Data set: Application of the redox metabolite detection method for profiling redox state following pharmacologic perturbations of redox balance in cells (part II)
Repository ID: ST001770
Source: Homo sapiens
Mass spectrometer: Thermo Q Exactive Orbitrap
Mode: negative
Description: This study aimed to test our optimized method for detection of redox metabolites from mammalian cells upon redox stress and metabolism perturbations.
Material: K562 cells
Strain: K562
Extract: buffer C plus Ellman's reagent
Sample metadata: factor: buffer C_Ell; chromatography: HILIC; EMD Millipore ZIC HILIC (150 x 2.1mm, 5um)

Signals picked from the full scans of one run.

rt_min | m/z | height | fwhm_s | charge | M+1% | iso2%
19.38 | 746.748 | 1.1e5 | 7 | - | - | -
19.38 | 587.799 | 9.1e4 | 8 | 1 | 46 | -
19.40 | 640.782 | 1.4e5 | 7 | - | - | -
19.40 | 567.803 | 9.1e4 | 7 | - | - | -
19.41 | 408.856 | 3.3e5 | 7 | - | - | -
19.41 | 628.773 | 2.4e5 | 7 | - | - | -
19.41 | 355.873 | 2.4e5 | 7 | 1 | 12 | -
19.41 | 375.870 | 1.6e5 | 8 | - | - | -
19.41 | 648.769 | 1.0e5 | 4 | - | - | -
19.41 | 681.757 | 9.3e4 | 4 | - | - | -
19.41 | 595.786 | 7.1e4 | 4 | 1 | 46 | -
19.41 | 575.789 | 5.8e4 | 7 | - | - | -
19.43 | 456.835 | 4.0e5 | 8 | - | - | -
19.43 | 522.807 | 2.5e5 | 8 | - | - | -
19.43 | 562.800 | 1.4e5 | 8 | - | - | -
19.43 | 656.756 | 7.2e4 | 4 | 1 | 37 | -
19.43 | 636.760 | 6.2e4 | 4 | - | - | -
19.43 | 689.744 | 5.6e4 | 4 | - | - | -
19.45 | 416.843 | 7.8e5 | 7 | 1 | 9 | 5
19.45 | 94.981 | 7.8e5 | 7 | - | - | -
19.45 | 310.878 | 7.6e5 | 8 | 1 | 5 | 7
19.45 | 350.871 | 6.6e5 | 8 | 1 | 4 | 6
19.45 | 472.809 | 2.3e5 | 7 | - | - | -
19.45 | 538.780 | 2.2e5 | 6 | - | - | -
19.45 | 424.830 | 1.7e5 | 6 | - | - | -
19.45 | 578.774 | 1.7e5 | 4 | - | - | -
19.45 | 644.747 | 1.7e5 | 5 | - | - | -
19.45 | 363.860 | 1.2e5 | 5 | - | - | -
19.45 | 383.857 | 8.1e4 | 5 | - | - | -
19.45 | 371.848 | 7.8e4 | 6 | - | - | -
19.45 | 611.761 | 5.7e4 | 4 | - | - | -
19.47 | 432.817 | 4.1e5 | 7 | 1 | 9 | 11
19.47 | 660.721 | 1.1e5 | 4 | - | - | -
19.47 | 594.748 | 9.2e4 | 5 | - | - | -
19.49 | 326.852 | 6.1e5 | 8 | 1 | 5 | 12
19.49 | 366.845 | 4.8e5 | 7 | - | - | -
19.49 | 488.783 | 1.9e5 | 7 | - | - | -
19.49 | 178.934 | 1.7e5 | 13 | - | - | -
19.49 | 554.756 | 1.7e5 | 5 | - | - | -
19.49 | 676.697 | 1.1e5 | 4 | - | - | -
19.49 | 440.803 | 7.3e4 | 6 | 1 | 38 | -
19.49 | 368.843 | 6.1e4 | 8 | - | - | -
19.51 | 448.790 | 3.2e5 | 7 | 1 | 8 | 18
19.51 | 570.730 | 1.4e5 | 7 | - | - | -
19.51 | 610.724 | 7.3e4 | 6 | - | - | -
19.51 | 384.817 | 6.0e4 | 8 | - | - | -
19.52 | 260.880 | 1.0e6 | 11 | 1 | 3 | 16
19.52 | 118.958 | 5.4e5 | 9 | - | - | -
19.52 | 382.819 | 4.2e5 | 8 | - | - | -
19.52 | 139.976 | 3.8e5 | 9 | - | - | -
19.52 | 464.764 | 3.2e5 | 7 | 1 | 6 | 24
19.52 | 504.757 | 1.6e5 | 5 | - | - | -
19.52 | 586.703 | 1.6e5 | 6 | - | - | -
19.52 | 304.870 | 6.2e4 | 11 | - | - | -
19.52 | 564.722 | 5.7e4 | 7 | - | - | -
19.52 | 506.755 | 5.7e4 | 5 | - | - | -
19.52 | 626.698 | 5.7e4 | 5 | - | - | -
19.54 | 342.826 | 6.1e5 | 11 | 1 | 5 | 26
19.56 | 398.793 | 4.0e5 | 12 | - | - | -
19.56 | 480.738 | 3.6e5 | 10 | 1 | 7 | 30
19.56 | 156.952 | 3.6e5 | 20 | - | - | -
19.56 | 200.942 | 2.8e5 | 20 | - | - | -
19.56 | 140.940 | 1.8e5 | 20 | - | - | -
19.56 | 536.705 | 1.5e5 | 11 | - | - | -
19.56 | 520.731 | 1.5e5 | 7 | - | - | -
19.56 | 602.677 | 1.4e5 | 7 | - | - | -
19.56 | 400.791 | 1.1e5 | 11 | - | - | -
19.56 | 580.696 | 8.9e4 | 11 | - | - | -
19.56 | 604.675 | 7.1e4 | 5 | - | - | -
19.60 | 182.931 | 9.3e5 | 22 | - | - | -
19.60 | 94.981 | 8.1e5 | 22 | - | - | -
19.60 | 620.651 | 7.7e4 | 12 | - | - | -
19.60 | 538.702 | 7.0e4 | 9 | - | - | -
19.60 | 878.505 | 6.4e4 | 9 | - | - | -
19.60 | 582.694 | 6.2e4 | 5 | - | - | -
19.63 | 95.986 | 8.9e5 | 11 | - | - | -
19.63 | 91.022 | 8.6e5 | 31 | - | - | -
19.63 | 278.852 | 4.5e5 | 23 | - | - | -
19.63 | 320.844 | 3.0e5 | 21 | - | - | -
19.63 | 618.653 | 1.4e5 | 11 | - | - | -
19.63 | 756.567 | 8.3e4 | 9 | - | - | -
19.63 | 322.842 | 5.7e4 | 16 | - | - | -
19.67 | 139.976 | 9.1e5 | 11 | - | - | -
19.67 | 414.767 | 7.6e5 | 20 | - | - | -
19.67 | 143.108 | 5.8e5 | 24 | - | - | -
19.67 | 360.798 | 3.9e5 | 21 | - | - | -
19.67 | 73.030 | 3.3e5 | 216 | - | - | -
19.67 | 634.626 | 2.4e5 | 22 | - | - | -
19.67 | 116.955 | 1.9e5 | 11 | - | - | -
19.67 | 636.624 | 1.7e5 | 24 | - | - | -
19.67 | 458.757 | 1.2e5 | 18 | - | - | -
19.67 | 598.668 | 1.2e5 | 17 | - | - | -
19.67 | 98.949 | 1.1e5 | 11 | - | - | -
19.67 | 420.801 | 1.0e5 | 17 | - | - | -
19.67 | 232.905 | 9.7e4 | 13 | - | - | -
19.67 | 910.453 | 9.1e4 | 28 | - | - | -
19.67 | 184.930 | 8.5e4 | 22 | - | - | -
19.67 | 155.919 | 8.4e4 | 24 | - | - | -
19.67 | 774.539 | 7.2e4 | 33 | - | - | -
19.67 | 174.924 | 6.1e4 | 22 | - | - | -
